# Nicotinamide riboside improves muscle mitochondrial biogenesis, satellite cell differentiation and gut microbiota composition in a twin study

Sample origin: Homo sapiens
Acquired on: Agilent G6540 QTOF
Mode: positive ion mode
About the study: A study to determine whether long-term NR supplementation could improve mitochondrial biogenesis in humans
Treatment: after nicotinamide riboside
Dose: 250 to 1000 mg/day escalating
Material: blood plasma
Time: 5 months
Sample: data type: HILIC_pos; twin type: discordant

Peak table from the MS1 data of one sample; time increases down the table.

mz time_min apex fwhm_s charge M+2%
152.099 12.21 3.7e2 4 - -
322.284 12.22 8.3e2 21 - -
396.358 12.22 5.8e2 16 - -
126.110 12.22 5.3e2 6 - -
369.348 12.22 5.1e2 22 - -
454.377 12.23 7.0e2 9 - -
300.206 12.23 6.7e2 4 - -
251.185 12.23 6.5e2 3 - -
256.174 12.23 5.5e2 15 - -
298.047 12.23 3.8e2 4 - -
290.285 12.23 3.7e2 4 - -
185.166 12.24 5.8e2 12 - -
202.180 12.24 4.7e2 11 - -
285.296 12.25 1.1e3 5 - -
170.129 12.25 4.7e2 3 - -
372.348 12.26 6.2e2 11 - -
280.239 12.26 5.1e2 23 - -
183.099 12.26 4.5e2 6 - -
311.183 12.26 4.1e2 5 - -
123.056 12.27 6.8e2 7 - -
260.160 12.27 3.7e2 4 - -
213.137 12.28 6.8e2 5 - -
138.103 12.28 6.7e2 2 - -
167.118 12.28 5.7e2 7 - -
169.132 12.28 5.2e2 15 - -
394.314 12.28 5.2e2 4 - -
364.306 12.28 4.5e2 3 - -
116.071 12.28 4.3e2 4 - -
312.158 12.29 5.4e2 4 - -
601.466 12.29 5.2e2 3 - -
365.348 12.29 5.1e2 6 - -
258.207 12.29 4.8e2 4 - -
225.194 12.29 4.1e2 12 - -
227.169 12.30 1.5e3 6 - -
528.433 12.30 5.9e2 10 - -
153.102 12.30 4.4e2 6 - -
466.376 12.31 4.4e2 4 - -
440.380 12.32 1.0e3 9 - -
352.324 12.32 5.5e2 3 - -
208.169 12.32 5.5e2 8 - -
251.182 12.32 5.4e2 5 - -
235.133 12.32 5.2e2 10 - -
356.319 12.32 4.2e2 10 - -
327.202 12.32 4.0e2 7 - -
382.327 12.32 3.8e2 6 - -
508.544 12.32 3.7e2 9 - -
251.156 12.33 6.0e2 10 - -
156.140 12.34 7.2e2 2 - -
226.124 12.34 5.7e2 5 - -
210.158 12.34 4.9e2 7 - -
732.546 12.34 4.2e2 8 - -
294.257 12.34 3.7e2 5 - -
138.102 12.37 5.2e2 6 - -
364.305 12.37 5.1e2 7 - -
110.060 12.37 4.6e2 5 - -
572.451 12.37 4.0e2 9 - -
171.102 12.37 3.8e2 4 - -
228.229 12.41 6.3e2 9 - -
325.201 12.41 5.8e2 7 - -
344.228 12.42 4.6e2 7 - -
200.198 12.42 4.5e2 4 - -
149.024 12.42 4.5e2 16 - -
604.387 12.44 1.5e3 4 - -
408.331 12.45 6.1e2 8 - -
163.132 12.45 4.0e2 3 - -
213.140 12.46 8.5e2 2 - -
